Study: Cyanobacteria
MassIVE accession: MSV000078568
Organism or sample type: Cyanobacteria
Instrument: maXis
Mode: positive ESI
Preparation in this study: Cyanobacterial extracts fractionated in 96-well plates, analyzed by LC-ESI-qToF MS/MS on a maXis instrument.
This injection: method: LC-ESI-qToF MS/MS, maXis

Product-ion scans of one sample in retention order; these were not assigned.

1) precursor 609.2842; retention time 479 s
(422.2665,34),
(475.2562,36),
(476.2163,43),
(477.2192,41),
(485.2407,64),
(499.2171,50),
(503.2435,95),
(504.2502,33),
(515.2457,29),
(517.2297,42),
(518.2382,38),
(521.2188,33),
(531.2390,85),
(533.2530,33),
(550.2580,100),
(551.2553,82),
(559.2316,69),
(560.2312,35),
(563.2633,33),
(573.3580,29),
(591.2672,67),
(592.2626,47)

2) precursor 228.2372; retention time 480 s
(96.8953,71),
(99.9597,44),
(100.9551,42),
(112.1183,60),
(115.9651,56),
(131.0039,42),
(137.1101,47),
(141.9789,45),
(142.9719,42),
(143.9350,53),
(144.9252,66),
(145.9290,100),
(148.0421,61),
(155.0117,47),
(157.0977,53),
(158.9189,46),
(163.9434,48),
(184.9691,69),
(185.9313,52),
(186.1132,52),
(186.9609,57),
(196.1332,48)

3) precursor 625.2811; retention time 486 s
(349.1632,35),
(407.2171,37),
(423.2469,32),
(434.2499,38),
(451.2130,85),
(452.2125,43),
(465.2310,36),
(466.2346,60),
(467.2382,46),
(493.2606,49),
(494.2619,67),
(495.2746,38),
(503.2448,34),
(504.2498,33),
(522.2707,41),
(523.2349,44),
(538.2569,95),
(549.2508,33),
(565.2488,100),
(581.2599,36),
(608.2570,31),
(623.3774,47)

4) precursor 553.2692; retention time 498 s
(95.0876,20),
(107.0330,18),
(139.0392,20),
(158.9814,18),
(201.0895,22),
(207.1396,19),
(214.9253,19),
(226.9433,18),
(259.1228,18),
(271.1509,18),
(291.2194,18),
(299.2005,19),
(320.2162,21),
(336.8122,25),
(419.1752,20),
(465.2417,21),
(469.0023,19),
(483.2943,21),
(550.2463,19),
(550.3480,18),
(551.2960,26),
(551.3497,100)

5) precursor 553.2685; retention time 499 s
(111.1173,21),
(177.1046,20),
(199.0931,20),
(203.1348,28),
(220.9368,22),
(226.9409,23),
(233.1350,28),
(262.0306,24),
(273.9250,26),
(288.9248,27),
(291.2264,24),
(309.1592,24),
(364.2967,25),
(416.8150,22),
(418.8782,38),
(419.1520,27),
(419.1848,35),
(430.8190,23),
(465.2561,24),
(477.2191,23),
(548.3022,23),
(551.3568,100)

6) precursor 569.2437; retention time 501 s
(107.9637,43),
(137.1285,34),
(216.9287,33),
(226.9492,100),
(242.0432,42),
(243.1468,34),
(244.0943,46),
(267.2723,38),
(294.9371,35),
(311.3149,38),
(418.8814,35),
(428.2531,36),
(428.8711,38),
(447.2613,35),
(463.8274,38),
(489.2765,36),
(490.1089,39),
(504.9179,34),
(528.2488,36),
(529.1412,36),
(565.3664,34),
(567.4288,38)

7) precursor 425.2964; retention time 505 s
(145.1001,37),
(163.0602,38),
(184.8879,31),
(201.0327,28),
(220.9360,100),
(226.9500,29),
(231.0823,34),
(251.0432,47),
(265.2201,32),
(272.8851,28),
(288.9312,34),
(299.0597,33),
(308.2640,40),
(315.1475,32),
(324.8777,31),
(341.2505,41),
(355.2444,32),
(364.0689,38),
(382.9028,31),
(409.3278,28),
(411.0207,33),
(423.2337,42)

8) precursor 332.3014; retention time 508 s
(105.0710,100),
(122.0962,91),
(123.0958,19),
(128.9550,23),
(130.0762,20),
(151.1483,18),
(172.9525,18),
(197.9651,25),
(228.2336,29),
(229.2226,18),
(247.0795,18),
(251.1380,21),
(253.0593,21),
(261.1425,26),
(265.9631,19),
(293.2035,24),
(293.9503,19),
(295.1629,18),
(297.8943,22),
(315.1973,17),
(318.7762,18),
(330.1612,21)

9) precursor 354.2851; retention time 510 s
(144.0996,65),
(220.9374,47),
(236.2417,54),
(238.2496,56),
(288.9213,100),
(295.2736,62),
(313.1788,59),
(313.3127,77),
(317.3062,59),
(318.1966,69),
(342.6855,63)

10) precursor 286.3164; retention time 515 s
(101.9754,46),
(103.9525,37),
(114.0653,45),
(127.1472,33),
(131.1358,31),
(140.1090,26),
(167.0153,27),
(174.1871,26),
(181.0969,27),
(186.1509,27),
(209.1582,33),
(209.1898,27),
(210.1062,31),
(215.8892,28),
(216.0647,40),
(220.9353,100),
(247.0664,36),
(265.9036,34),
(268.0504,28),
(268.3078,27),
(284.2857,46),
(284.3303,97)

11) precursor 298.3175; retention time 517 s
(89.9991,39),
(102.0903,33),
(107.9678,39),
(133.0849,44),
(156.9179,50),
(177.0303,47),
(177.1150,51),
(184.8804,46),
(209.0805,38),
(214.9195,91),
(228.2322,100),
(240.1642,55),
(255.1177,44),
(256.2666,44),
(258.2505,29),
(258.2746,41),
(260.8236,36),
(282.8071,36),
(283.1686,41),
(295.0461,36)

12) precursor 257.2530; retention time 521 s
(92.0573,41),
(97.0637,40),
(101.0789,52),
(103.0758,86),
(103.1059,59),
(121.1009,61),
(123.1150,54),
(131.1099,47),
(135.1161,41),
(145.1028,46),
(159.1377,98),
(160.1377,46),
(173.1536,100),
(181.1616,43),
(187.1681,74),
(201.1810,62),
(215.2097,44),
(219.2046,76),
(236.9731,41),
(237.2183,46),
(239.1472,46),
(255.1556,46)

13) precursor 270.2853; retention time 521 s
(155.1055,78),
(158.9612,66),
(171.0648,100),
(183.0788,95),
(213.1374,66),
(228.0542,64),
(233.0161,81),
(237.8410,64),
(247.0475,90)

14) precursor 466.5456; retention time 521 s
(109.0956,44),
(166.0905,37),
(167.9192,50),
(195.1111,35),
(197.8058,45),
(214.2575,43),
(242.2791,100),
(270.2967,40),
(276.2285,43),
(318.9600,38),
(381.1631,38),
(411.2378,43),
(424.1069,42),
(425.2594,38),
(425.3374,41),
(438.6820,43),
(463.2636,81),
(463.3136,55),
(463.7796,80),
(464.1526,43),
(464.7831,47),
(464.9676,44)

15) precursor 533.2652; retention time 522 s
(199.0955,27),
(205.1563,24),
(252.1159,29),
(253.0902,23),
(295.2030,23),
(311.1811,22),
(323.2110,25),
(414.3474,23),
(456.2412,21),
(460.1180,22),
(471.2660,38),
(478.2623,32),
(486.1898,22),
(487.2456,31),
(490.2370,27),
(500.2205,65),
(501.2327,33),
(503.2416,22),
(515.2430,100),
(516.2504,49),
(517.2455,29),
(531.3738,47)

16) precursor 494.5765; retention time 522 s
(133.0870,71),
(138.0856,71),
(217.0663,68),
(226.9555,86),
(227.2044,85),
(229.0682,66),
(229.1767,83),
(241.1705,100),
(254.0663,68),
(287.0936,63),
(288.9378,63),
(301.2006,73),
(314.2148,66),
(321.1783,90),
(369.1899,80),
(404.9617,64),
(418.2905,69),
(419.2313,76),
(429.1699,76),
(447.1471,80),
(455.1408,69),
(491.3183,76)

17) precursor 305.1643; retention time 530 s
(144.0113,54),
(155.0835,54),
(178.9874,54),
(230.0275,59),
(232.9921,63),
(235.7496,65),
(235.9146,52),
(247.0979,53),
(251.1061,46),
(303.1110,100)

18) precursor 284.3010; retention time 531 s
(95.0848,33),
(116.1021,37),
(127.1126,42),
(130.1213,34),
(135.1149,43),
(139.1096,45),
(140.1421,38),
(149.1337,41),
(186.0668,34),
(193.0982,46),
(213.1870,33),
(216.9215,29),
(217.0723,34),
(228.1717,32),
(229.2221,32),
(230.8673,35),
(239.1475,33),
(241.8172,37),
(247.2373,100),
(260.1234,32),
(282.2707,37)

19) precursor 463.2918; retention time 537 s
(166.0932,46),
(196.1105,48),
(219.0969,38),
(239.1966,31),
(242.2877,40),
(288.9109,31),
(376.9938,32),
(388.3896,31),
(420.2263,41),
(461.1690,54),
(461.3201,49),
(463.2941,100)

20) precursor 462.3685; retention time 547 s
(140.0690,33),
(151.1504,37),
(166.0984,61),
(168.0616,78),
(190.0021,39),
(239.1474,34),
(242.2816,46),
(243.9449,37),
(270.3198,35),
(271.0795,39),
(331.0586,35),
(336.7026,34),
(341.2353,59),
(373.2010,41),
(384.4383,45),
(387.2648,35),
(393.2114,46),
(394.2046,40),
(426.1550,56),
(445.3639,56),
(459.2734,100),
(459.8110,48)

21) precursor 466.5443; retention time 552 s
(185.1506,38),
(192.1235,37),
(226.9548,30),
(283.1758,31),
(297.0773,31),
(313.1617,37),
(338.1656,39),
(343.9066,36),
(377.1647,33),
(382.1673,30),
(402.7669,31),
(423.3419,37),
(446.2901,37),
(451.3413,34),
(461.1230,34),
(463.1382,31),
(463.2987,68),
(463.3620,34),
(463.3995,37),
(463.7785,100),
(464.1795,37),
(464.2881,84)

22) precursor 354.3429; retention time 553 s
(101.0452,26),
(103.0395,31),
(129.0732,57),
(167.1134,25),
(183.0119,30),
(187.0559,87),
(188.0596,26),
(220.9328,83),
(259.9698,24),
(279.1744,26),
(288.9207,92),
(296.2820,38),
(310.8835,27),
(313.1398,27),
(313.2973,42),
(318.1653,25),
(318.6631,28),
(328.2406,24),
(331.3058,100),
(339.2388,27),
(352.1835,29),
(352.2890,28)

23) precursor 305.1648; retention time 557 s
(123.1190,65),
(177.0118,56),
(221.0580,60),
(238.9014,52),
(239.9300,70),
(263.1076,51),
(303.1029,100),
(303.1517,94),
(303.1818,49)

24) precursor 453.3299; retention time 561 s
(115.0539,76),
(119.0719,87),
(199.1382,66),
(252.8693,63),
(253.8735,56),
(278.9117,60),
(307.1540,57),
(329.8797,51),
(340.7765,64),
(366.1150,66),
(381.3312,69),
(382.3035,51),
(385.7826,59),
(404.1861,56),
(405.8764,50),
(406.0248,57),
(419.2568,66),
(419.7542,74),
(451.2203,100),
(451.2512,73),
(451.2992,46)

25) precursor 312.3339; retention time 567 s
(124.1037,59),
(184.8850,66),
(216.0912,90),
(232.8887,64),
(245.1152,78),
(270.2774,75),
(272.9671,83),
(273.1216,85),
(290.1539,100),
(310.2150,81),
(310.2482,73),
(310.3043,59)

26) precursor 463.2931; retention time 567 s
(184.8877,31),
(189.0842,30),
(255.9577,44),
(276.0965,31),
(306.8920,34),
(338.7400,39),
(342.8071,33),
(385.2271,33),
(386.2434,32),
(393.2123,48),
(430.9137,38),
(443.3050,62),
(452.2840,34),
(460.3576,36),
(461.3334,27),
(463.2920,100)

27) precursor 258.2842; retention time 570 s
(103.9667,88),
(169.1181,86),
(173.1118,100),
(180.9362,86),
(184.0928,94),
(189.0841,74),
(198.1532,92),
(203.1317,78),
(215.2055,82),
(219.8580,96),
(234.7481,100),
(239.0058,84),
(256.0594,96),
(256.2564,76),
(256.3028,100)

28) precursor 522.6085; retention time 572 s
(144.0779,48),
(184.8875,76),
(231.0818,35),
(246.8630,49),
(295.1346,40),
(311.2969,38),
(336.9142,35),
(344.1641,48),
(388.8602,77),
(398.8809,37),
(413.1045,40),
(432.8075,35),
(434.8761,36),
(457.2323,35),
(485.7954,44),
(490.3242,45),
(503.2951,35),
(519.4384,35),
(519.5337,38),
(520.2903,40),
(520.3778,53),
(520.5798,100)

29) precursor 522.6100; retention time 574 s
(184.8923,76),
(203.9040,50),
(229.1828,58),
(236.1284,50),
(261.2608,75),
(270.9811,76),
(316.2468,65),
(317.9302,71),
(319.0242,50),
(327.2100,49),
(339.1282,49),
(362.9148,50),
(371.9294,56),
(376.6693,68),
(454.1566,53),
(455.2842,50),
(465.4487,50),
(485.8087,75),
(519.3208,60),
(519.7745,72),
(520.4008,53),
(520.5797,100)

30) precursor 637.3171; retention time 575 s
(226.9536,73),
(336.8276,21),
(362.9240,38),
(430.9193,57),
(475.2144,23),
(477.2158,21),
(485.2294,21),
(486.2086,23),
(488.2250,20),
(498.8979,27),
(513.2241,29),
(514.2412,25),
(536.2760,21),
(545.2557,83),
(549.2955,31),
(550.2889,24),
(559.2653,100),
(560.2739,48),
(562.2717,21),
(587.2640,42),
(588.2678,43),
(619.2990,54)

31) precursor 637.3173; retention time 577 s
(158.9633,16),
(226.9494,21),
(362.9265,22),
(421.2351,15),
(459.2129,31),
(460.2214,15),
(486.2130,17),
(503.2401,24),
(513.2239,16),
(517.2729,16),
(545.2565,87),
(546.2549,48),
(549.2888,26),
(559.2675,100),
(560.2701,61),
(563.2626,15),
(564.2715,17),
(573.2469,33),
(587.2612,40),
(588.2700,18),
(619.2867,98),
(620.2947,38)

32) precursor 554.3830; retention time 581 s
(129.9921,24),
(133.0849,13),
(181.1587,18),
(226.9469,13),
(232.1241,20),
(315.7448,15),
(335.0251,14),
(343.2202,13),
(348.1787,14),
(358.2667,14),
(407.3007,15),
(417.9127,14),
(455.2393,16),
(466.8114,15),
(493.7996,14),
(510.9736,15),
(543.3957,17),
(543.8867,18),
(551.3562,100),
(551.6417,39),
(551.8983,28),
(552.3502,36)

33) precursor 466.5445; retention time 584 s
(153.0599,15),
(169.0274,12),
(176.9876,13),
(185.1121,17),
(224.9420,12),
(226.9494,17),
(243.9452,14),
(265.9637,23),
(281.2491,13),
(313.2628,14),
(329.2396,18),
(341.2060,13),
(382.2262,21),
(386.3132,12),
(387.2526,13),
(397.1098,13),
(423.2751,13),
(432.7618,14),
(453.2955,14),
(463.2764,100),
(463.7772,31),
(464.2974,14)

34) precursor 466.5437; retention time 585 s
(103.0415,35),
(171.0989,33),
(175.1052,26),
(183.0980,31),
(186.0832,35),
(221.1350,26),
(235.2152,36),
(242.9329,29),
(246.1291,27),
(265.9639,93),
(277.2852,40),
(284.1712,31),
(366.9149,34),
(421.2149,27),
(425.1371,26),
(427.2943,32),
(442.3086,33),
(463.2794,100),
(463.7760,91),
(464.2221,28),
(464.3000,38),
(464.7849,31)

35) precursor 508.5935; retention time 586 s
(144.0758,39),
(166.0873,27),
(188.1054,44),
(210.1120,43),
(226.9512,64),
(265.9608,43),
(271.3235,25),
(287.1684,24),
(306.8930,100),
(373.2134,34),
(437.2314,40),
(439.2302,25),
(439.8216,35),
(441.2997,35),
(478.8031,25),
(481.2606,25),
(499.3567,44),
(505.2697,32),
(505.3132,27),
(505.7920,32),
(506.5612,81)

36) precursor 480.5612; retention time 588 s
(104.9900,69),
(133.0871,53),
(165.0944,81),
(177.1195,100),
(196.9923,60),
(207.0974,65),
(263.0913,51),
(263.2399,60),
(270.3133,59),
(271.3184,57),
(320.2376,60),
(331.2144,65),
(357.1221,56),
(367.8377,60),
(370.1775,54),
(413.0928,66),
(438.3032,75),
(443.7660,74),
(443.8247,62),
(446.2978,59),
(452.7751,63),
(478.5065,59)

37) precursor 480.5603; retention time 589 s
(90.9778,31),
(142.1304,26),
(166.1009,35),
(183.0977,36),
(207.0984,47),
(216.9198,35),
(221.1347,29),
(256.2975,47),
(270.3263,44),
(271.3154,25),
(293.0085,31),
(336.1841,28),
(336.9874,29),
(345.9092,28),
(420.2304,28),
(420.8427,28),
(432.9154,26),
(438.3488,38),
(441.2892,55),
(441.3276,100),
(454.8991,35),
(478.2146,28)

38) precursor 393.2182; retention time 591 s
(107.9657,80),
(120.9883,93),
(149.0923,96),
(158.9689,87),
(211.1461,83),
(248.2002,98),
(288.8129,87),
(331.1781,85),
(349.2227,100),
(349.2674,87),
(391.1596,63),
(391.2069,76)

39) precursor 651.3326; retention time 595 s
(207.0251,14),
(225.1125,13),
(226.9554,13),
(473.2368,19),
(485.2140,16),
(489.3073,17),
(505.2402,14),
(513.2207,14),
(514.2944,15),
(531.2426,19),
(550.2823,20),
(559.2656,100),
(560.2679,37),
(561.2677,13),
(577.2785,20),
(578.2736,30),
(587.2568,41),
(588.2629,52),
(606.2889,14),
(632.4451,13),
(633.3058,39),
(634.3089,23)

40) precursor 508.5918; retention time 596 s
(141.0528,55),
(149.0363,56),
(166.9303,57),
(195.1194,65),
(199.0983,73),
(226.9514,63),
(249.1321,59),
(252.0495,55),
(256.3004,69),
(268.2881,51),
(271.0826,67),
(306.8996,100),
(359.3517,59),
(437.2367,67),
(438.2361,52),
(439.9209,51),
(443.8871,53),
(463.2997,69),
(467.7957,59),
(496.8062,64),
(505.3153,83),
(506.7883,57)

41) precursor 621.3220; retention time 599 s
(226.9522,8),
(459.2169,21),
(460.2233,15),
(461.2281,12),
(462.2412,8),
(474.2403,12),
(505.2150,11),
(519.2375,8),
(533.2487,27),
(534.2566,8),
(561.2825,100),
(562.2869,50),
(574.5519,9),
(577.2695,10),
(587.3021,9),
(593.2805,20),
(594.2748,12),
(618.3524,9),
(618.4121,9),
(618.5715,8),
(618.8388,9),
(619.3954,10)

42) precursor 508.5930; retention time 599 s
(158.9614,46),
(168.9808,40),
(173.0618,46),
(184.8847,47),
(226.9404,42),
(252.8684,43),
(254.2819,45),
(282.3148,40),
(301.2312,70),
(306.8926,100),
(355.2247,54),
(359.2195,47),
(376.8754,49),
(424.2050,51),
(441.2784,53),
(443.3252,46),
(447.1468,55),
(492.5432,40),
(505.1853,57),
(505.3732,45),
(506.3366,46),
(506.4153,42)

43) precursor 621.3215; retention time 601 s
(352.8931,10),
(413.0315,9),
(417.9606,10),
(459.2180,24),
(460.2222,25),
(461.2303,18),
(473.2363,16),
(487.2466,11),
(488.2417,24),
(506.2207,11),
(519.2227,11),
(533.2534,18),
(561.2844,100),
(562.2838,58),
(564.2936,14),
(575.2645,20),
(578.2982,10),
(579.2797,12),
(591.2009,9),
(593.2774,16),
(619.3559,13),
(619.4059,18)

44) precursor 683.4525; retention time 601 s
(204.0601,85),
(226.9561,74),
(230.9244,72),
(252.9792,80),
(273.1738,78),
(308.8785,69),
(325.3110,74),
(331.1740,76),
(333.1945,78),
(362.9258,83),
(391.1908,87),
(458.8421,72),
(466.8189,76),
(467.2705,70),
(481.8946,85),
(520.2141,81),
(548.1611,78),
(605.7538,81),
(607.3959,70),
(613.3207,100),
(680.4767,74),
(681.4164,70)

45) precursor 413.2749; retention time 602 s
(107.0845,22),
(109.1020,100),
(127.1104,33),
(128.1132,21),
(129.9875,25),
(171.0052,23),
(187.0999,24),
(189.0186,25),
(208.9022,29),
(245.0654,23),
(263.8668,28),
(278.8383,30),
(301.1400,74),
(311.1288,20),
(342.1111,25),
(347.1841,20),
(363.8940,21),
(384.2083,23),
(393.1075,23),
(410.4711,40),
(411.3191,23),
(411.4719,56)

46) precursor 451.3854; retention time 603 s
(149.0268,23),
(152.0646,30),
(239.1537,33),
(265.8232,20),
(306.9374,23),
(321.8568,30),
(337.8432,29),
(349.1263,22),
(364.1180,23),
(367.1397,21),
(387.1828,29),
(390.8689,23),
(393.2119,25),
(394.2009,23),
(413.2685,100),
(414.2602,21),
(419.7455,23),
(435.2420,24),
(448.2637,22),
(448.4659,22),
(449.1996,21),
(449.2913,20)

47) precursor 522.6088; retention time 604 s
(133.1010,21),
(158.9640,21),
(184.8824,25),
(226.9559,27),
(229.1409,36),
(252.8658,26),
(270.3117,43),
(271.3157,24),
(296.3501,28),
(388.8450,27),
(419.2319,24),
(433.1975,28),
(451.3709,100),
(452.3858,48),
(473.2448,27),
(474.3408,29),
(480.5028,29),
(503.3228,23),
(519.3667,28),
(520.2999,31),
(520.5246,23),
(520.5819,40)

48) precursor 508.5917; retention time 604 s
(132.8738,84),
(208.8763,55),
(239.1291,69),
(255.2927,76),
(256.2572,57),
(270.3124,100),
(271.3190,63),
(302.9788,55),
(306.9031,59),
(369.8026,57),
(371.1740,68),
(415.0735,53),
(417.2538,65),
(439.2206,59),
(442.3629,59),
(447.0131,51),
(452.3393,56),
(458.3061,55),
(466.8199,53),
(468.1926,57),
(492.5575,65),
(506.1173,73)

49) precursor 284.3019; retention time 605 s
(103.0799,71),
(216.9173,96),
(217.1078,76),
(227.1180,71),
(238.8801,82),
(239.1460,96),
(240.1460,78),
(242.8740,100),
(261.8966,92),
(266.2827,63),
(267.2888,96)

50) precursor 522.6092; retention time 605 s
(184.8880,34),
(187.1191,40),
(234.9986,35),
(250.8824,29),
(261.1198,30),
(268.3018,29),
(270.3196,29),
(284.1176,32),
(320.8605,35),
(403.7140,30),
(413.2673,32),
(451.3779,41),
(456.2891,34),
(485.2967,29),
(485.7747,38),
(489.3255,37),
(507.4394,32),
(507.5336,31),
(519.3127,32),
(520.3495,57),
(520.5787,100),
(520.6470,41)

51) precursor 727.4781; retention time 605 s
(129.9944,60),
(158.9609,60),
(175.0158,52),
(199.1494,44),
(200.9566,53),
(226.9459,90),
(242.9287,64),
(246.8604,48),
(252.8719,49),
(320.8646,93),
(385.1729,58),
(388.8454,83),
(401.9324,53),
(409.1507,47),
(455.3203,56),
(469.2918,60),
(472.9118,46),
(657.3570,89),
(680.6863,46),
(685.4354,54),
(724.4858,54),
(725.3982,100)

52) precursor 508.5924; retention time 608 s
(158.9641,74),
(163.0984,75),
(226.9501,92),
(241.0815,68),
(242.2882,75),
(254.1304,80),
(256.3020,72),
(284.8562,71),
(286.3085,77),
(306.8989,74),
(327.1993,69),
(359.9075,75),
(370.8983,78),
(374.8105,71),
(439.2752,68),
(441.7649,85),
(444.1399,77),
(475.2866,69),
(500.3894,100),
(505.3093,71),
(505.8316,77),
(506.3399,75)

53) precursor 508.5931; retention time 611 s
(155.0509,63),
(158.9711,54),
(226.9493,100),
(254.2882,50),
(256.3012,75),
(265.9621,54),
(270.3215,79),
(288.8632,66),
(309.2494,55),
(325.3253,63),
(327.7853,57),
(339.2670,51),
(352.4057,59),
(369.1437,61),
(371.1578,71),
(395.8812,51),
(468.3466,54),
(473.8196,76),
(492.3090,64),
(494.5530,54),
(506.5627,54),
(507.0927,75)

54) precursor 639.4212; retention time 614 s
(195.0730,36),
(200.1086,41),
(200.9499,36),
(218.1299,36),
(226.9557,61),
(233.0535,38),
(265.9630,35),
(301.2119,41),
(363.9291,54),
(364.9436,40),
(388.8186,37),
(397.3219,36),
(440.1523,37),
(500.9044,44),
(569.3175,100),
(575.1940,40),
(605.4040,40),
(605.8987,38),
(606.4034,42),
(636.2566,38),
(636.3119,85),
(637.4210,38)

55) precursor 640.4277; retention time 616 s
(129.9873,43),
(216.9314,41),
(223.0863,53),
(226.9484,52),
(291.1885,40),
(337.1407,39),
(391.1910,39),
(430.9132,41),
(499.2091,44),
(521.2606,44),
(553.3178,43),
(555.8347,47),
(562.0977,39),
(563.2888,54),
(564.2972,54),
(570.3047,54),
(573.7510,43),
(606.3813,40),
(610.3527,41),
(637.3206,100),
(638.2454,43),
(638.3359,81)

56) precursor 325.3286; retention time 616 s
(90.9759,5),
(115.9627,5),
(160.9169,5),
(233.8949,5),
(278.2068,6),
(284.2935,100),
(285.2959,23),
(286.3101,5),
(287.1273,5)

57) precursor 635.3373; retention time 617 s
(158.9645,14),
(226.9500,31),
(362.9261,35),
(430.9149,46),
(434.2439,9),
(459.2126,12),
(460.2233,21),
(461.2312,12),
(461.2694,11),
(487.2435,10),
(498.9012,12),
(506.2625,7),
(519.2330,10),
(533.2501,10),
(534.2511,13),
(535.2684,9),
(561.2866,100),
(562.2876,43),
(563.2946,37),
(564.2955,18),
(607.2930,13),
(633.4243,12)

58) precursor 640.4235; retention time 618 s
(215.1148,48),
(261.1384,54),
(271.1284,49),
(280.2654,47),
(311.2881,51),
(381.2253,50),
(419.2312,48),
(432.8903,52),
(435.2248,52),
(447.2186,52),
(562.2911,52),
(563.2905,73),
(565.3014,51),
(569.3136,74),
(570.3216,63),
(571.3508,60),
(606.3911,53),
(636.3382,61),
(637.3207,100),
(637.3917,73),
(638.3372,92),
(638.3863,51)

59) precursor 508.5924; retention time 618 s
(158.9616,76),
(165.0026,66),
(171.0574,50),
(226.9562,47),
(236.9828,57),
(254.2763,61),
(270.3161,74),
(285.1417,50),
(286.3293,53),
(287.1483,53),
(302.1689,54),
(303.8977,67),
(320.6763,79),
(357.9430,71),
(371.1644,100),
(374.8775,51),
(437.2266,80),
(442.1539,55),
(469.3306,50),
(505.2628,47),
(506.4222,50),
(506.5544,55)

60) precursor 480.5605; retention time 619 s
(144.0734,100),
(155.0587,72),
(165.0972,82),
(177.1099,75),
(201.0694,64),
(210.9670,97),
(213.0739,70),
(214.0831,64),
(226.2549,79),
(226.9513,79),
(229.2735,77),
(296.8027,66),
(315.1404,64),
(317.1220,74),
(346.7875,72),
(350.9734,74),
(375.2035,72),
(414.2631,69),
(443.2965,70),
(448.0785,70),
(461.8281,79),
(478.2675,66)

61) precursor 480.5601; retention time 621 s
(161.1342,49),
(178.8967,49),
(215.0916,62),
(228.2742,50),
(232.9767,46),
(279.1505,53),
(289.1816,47),
(374.3476,65),
(378.1927,45),
(441.2961,100),
(442.3022,53),
(446.7938,62),
(460.2804,51),
(476.4666,46),
(477.1961,40),
(478.2417,51),
(478.7849,47)

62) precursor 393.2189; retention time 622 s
(140.1539,78),
(149.0244,67),
(158.9665,76),
(290.1812,66),
(325.0533,62),
(362.6878,100),
(391.1130,86),
(391.1857,76),
(391.3177,64)

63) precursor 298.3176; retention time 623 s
(173.0913,85),
(184.8899,81),
(185.8823,75),
(186.8958,73),
(221.0728,94),
(231.0852,71),
(258.2800,100),
(278.2106,75),
(283.1734,81),
(296.1447,75),
(296.3057,71)
